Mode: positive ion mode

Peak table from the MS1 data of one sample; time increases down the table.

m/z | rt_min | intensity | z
599.513 | 16.91 | 8.5e1 | -
461.382 | 16.91 | 8.5e1 | -
553.545 | 16.91 | 7.6e1 | -
313.236 | 16.91 | 6.5e1 | -
709.593 | 16.91 | 5.7e1 | -
745.583 | 16.91 | 5.1e1 | -
864.271 | 16.91 | 4.4e1 | 1
591.547 | 16.92 | 1.0e2 | -
477.410 | 16.92 | 1.0e2 | -
475.399 | 16.92 | 9.1e1 | -
476.402 | 16.92 | 7.7e1 | -
408.356 | 16.92 | 7.0e1 | -
832.250 | 16.92 | 6.8e1 | -
336.297 | 16.92 | 5.3e1 | -
659.536 | 16.93 | 1.3e2 | -
642.556 | 16.93 | 1.0e2 | -
540.539 | 16.93 | 9.8e1 | -
519.458 | 16.93 | 9.6e1 | -
532.476 | 16.93 | 9.0e1 | -
509.477 | 16.93 | 8.8e1 | -
623.532 | 16.93 | 8.3e1 | -
497.390 | 16.93 | 7.8e1 | -
669.559 | 16.93 | 7.1e1 | -
436.375 | 16.93 | 7.1e1 | -
489.340 | 16.93 | 7.0e1 | -
688.663 | 16.93 | 6.2e1 | -
402.294 | 16.93 | 5.9e1 | -
579.458 | 16.93 | 5.6e1 | -
369.316 | 16.93 | 4.7e1 | -
513.414 | 16.94 | 9.5e1 | -
413.276 | 16.94 | 8.7e1 | -
581.574 | 16.94 | 8.4e1 | -
381.321 | 16.94 | 7.0e1 | -
195.122 | 16.94 | 3.7e1 | -
543.443 | 16.95 | 1.0e2 | -
626.555 | 16.95 | 9.8e1 | -
644.595 | 16.95 | 9.3e1 | -
273.168 | 16.95 | 9.3e1 | -
371.292 | 16.95 | 8.8e1 | -
518.452 | 16.95 | 8.2e1 | -
540.546 | 16.95 | 7.1e1 | -
443.330 | 16.95 | 7.0e1 | -
682.583 | 16.95 | 5.8e1 | -
725.609 | 16.95 | 5.6e1 | -
624.532 | 16.95 | 5.4e1 | -
834.240 | 16.95 | 5.0e1 | -
291.250 | 16.95 | 4.7e1 | -
761.594 | 16.95 | 4.4e1 | -
574.515 | 16.95 | 1.2e2 | -
589.518 | 16.95 | 1.1e2 | -
550.182 | 16.95 | 1.0e2 | 1
668.590 | 16.95 | 7.2e1 | -
667.562 | 16.95 | 7.1e1 | -
354.288 | 16.95 | 6.5e1 | -
541.133 | 16.95 | 6.4e1 | -
557.093 | 16.95 | 5.8e1 | -
569.575 | 16.95 | 4.5e1 | -
322.294 | 16.95 | 4.3e1 | -
795.545 | 16.95 | 4.1e1 | -
427.394 | 16.95 | 4.1e1 | -
498.399 | 16.96 | 1.3e2 | -
601.510 | 16.96 | 1.3e2 | -
631.543 | 16.96 | 1.2e2 | -
525.501 | 16.96 | 1.0e2 | -
560.499 | 16.96 | 1.0e2 | -
481.438 | 16.96 | 8.7e1 | -
515.418 | 16.96 | 7.5e1 | -
519.142 | 16.96 | 7.3e1 | -
102.091 | 16.96 | 6.3e1 | -
541.144 | 16.96 | 6.0e1 | -
397.339 | 16.96 | 5.0e1 | -
470.461 | 16.96 | 4.7e1 | -
568.468 | 16.97 | 9.4e1 | -
439.387 | 16.97 | 9.3e1 | -
664.644 | 16.97 | 8.9e1 | -
635.626 | 16.97 | 7.5e1 | -
660.508 | 16.97 | 6.9e1 | -
511.490 | 16.97 | 6.5e1 | -
742.592 | 16.97 | 6.3e1 | -
444.342 | 16.97 | 4.1e1 | -
615.511 | 16.98 | 1.3e2 | -
636.629 | 16.98 | 1.1e2 | -
789.478 | 16.98 | 1.0e2 | -
610.618 | 16.98 | 8.2e1 | -
471.360 | 16.98 | 6.2e1 | -
631.595 | 16.98 | 5.7e1 | -
738.483 | 16.99 | 1.3e2 | -
534.482 | 16.99 | 1.2e2 | -
366.319 | 16.99 | 1.0e2 | -
785.464 | 16.99 | 1.0e2 | -
834.585 | 16.99 | 8.2e1 | -
408.354 | 16.99 | 7.0e1 | -
516.440 | 16.99 | 6.8e1 | -
811.467 | 16.99 | 5.6e1 | -
646.625 | 17.00 | 8.9e1 | -
512.512 | 17.00 | 8.2e1 | -
382.330 | 17.00 | 4.1e1 | -
633.576 | 17.01 | 1.2e2 | -
479.423 | 17.01 | 1.2e2 | -
588.544 | 17.01 | 1.0e2 | -
627.528 | 17.01 | 8.7e1 | -
102.085 | 17.01 | 7.6e1 | -
702.214 | 17.01 | 1.2e2 | 1
746.567 | 17.01 | 9.7e1 | -
670.574 | 17.01 | 9.6e1 | -
497.485 | 17.01 | 5.5e1 | -
639.544 | 17.02 | 1.0e2 | -
616.476 | 17.02 | 9.8e1 | -
568.480 | 17.02 | 9.3e1 | -
436.379 | 17.02 | 8.3e1 | -
553.450 | 17.02 | 7.2e1 | -
250.177 | 17.02 | 6.8e1 | -
729.593 | 17.02 | 5.6e1 | -
510.496 | 17.03 | 1.0e2 | -
670.588 | 17.03 | 1.0e2 | -
581.582 | 17.03 | 9.2e1 | -
567.556 | 17.03 | 8.5e1 | -
435.364 | 17.03 | 7.8e1 | -
445.330 | 17.04 | 1.3e2 | -
582.590 | 17.04 | 1.2e2 | -
617.576 | 17.04 | 9.2e1 | -
193.159 | 17.04 | 8.9e1 | -
409.346 | 17.04 | 7.6e1 | -
638.649 | 17.04 | 6.9e1 | -
460.383 | 17.04 | 6.4e1 | -
630.482 | 17.04 | 5.8e1 | -
369.382 | 17.05 | 1.3e2 | -
407.332 | 17.05 | 1.3e2 | -
242.211 | 17.05 | 1.2e2 | -
336.322 | 17.05 | 1.2e2 | -
467.423 | 17.05 | 1.0e2 | -
303.304 | 17.05 | 9.0e1 | -
674.650 | 17.05 | 8.9e1 | -
392.307 | 17.05 | 8.6e1 | -
630.599 | 17.05 | 8.6e1 | -
211.169 | 17.05 | 7.7e1 | -
340.030 | 17.05 | 7.2e1 | -
360.327 | 17.05 | 7.0e1 | -
417.322 | 17.05 | 6.2e1 | -
474.391 | 17.05 | 5.6e1 | -
549.344 | 17.05 | 4.4e1 | -
191.143 | 17.05 | 4.2e1 | -
545.469 | 17.06 | 1.3e2 | -
479.426 | 17.06 | 1.2e2 | -
487.384 | 17.06 | 1.2e2 | -
491.426 | 17.06 | 1.2e2 | -
537.511 | 17.06 | 1.2e2 | -
354.336 | 17.06 | 1.1e2 | -
575.516 | 17.06 | 1.1e2 | -
489.414 | 17.06 | 1.0e2 | -
339.653 | 17.06 | 9.8e1 | -
266.171 | 17.06 | 9.1e1 | -
433.351 | 17.06 | 7.7e1 | -
696.611 | 17.06 | 7.5e1 | -
757.601 | 17.06 | 6.1e1 | -
350.311 | 17.06 | 4.8e1 | -
773.609 | 17.06 | 4.5e1 | -
554.558 | 17.06 | 1.3e2 | -
534.492 | 17.06 | 1.3e2 | -
547.488 | 17.06 | 1.2e2 | -
431.332 | 17.06 | 1.1e2 | -
451.397 | 17.06 | 1.1e2 | -
379.368 | 17.06 | 1.0e2 | -
509.472 | 17.06 | 1.0e2 | -
467.413 | 17.06 | 1.0e2 | -
583.488 | 17.06 | 8.6e1 | -
641.540 | 17.06 | 8.6e1 | -
920.725 | 17.06 | 7.9e1 | 1
175.149 | 17.06 | 7.3e1 | -
367.319 | 17.06 | 6.8e1 | -
713.612 | 17.06 | 6.3e1 | -
774.594 | 17.06 | 5.1e1 | -
906.743 | 17.06 | 4.9e1 | -
755.637 | 17.06 | 4.6e1 | -
432.342 | 17.06 | 4.4e1 | -
833.652 | 17.06 | 4.3e1 | -
775.596 | 17.06 | 4.3e1 | -
519.457 | 17.07 | 1.3e2 | -
493.435 | 17.07 | 1.3e2 | -
521.474 | 17.07 | 1.2e2 | -
535.490 | 17.07 | 1.2e2 | -
579.562 | 17.07 | 1.1e2 | -
569.472 | 17.07 | 1.1e2 | -
630.586 | 17.07 | 1.1e2 | -
518.457 | 17.07 | 1.1e2 | -
515.426 | 17.07 | 1.1e2 | -
640.581 | 17.07 | 1.1e2 | -
466.417 | 17.07 | 9.9e1 | -
643.547 | 17.07 | 9.7e1 | -
674.639 | 17.07 | 9.6e1 | -
616.465 | 17.07 | 9.5e1 | -
435.369 | 17.07 | 9.1e1 | -
655.563 | 17.07 | 8.5e1 | -
644.507 | 17.07 | 8.2e1 | -
500.413 | 17.07 | 7.3e1 | -
486.392 | 17.07 | 6.8e1 | -
688.673 | 17.07 | 6.7e1 | -
726.634 | 17.07 | 6.6e1 | -
173.131 | 17.07 | 6.2e1 | -
498.499 | 17.07 | 5.6e1 | -
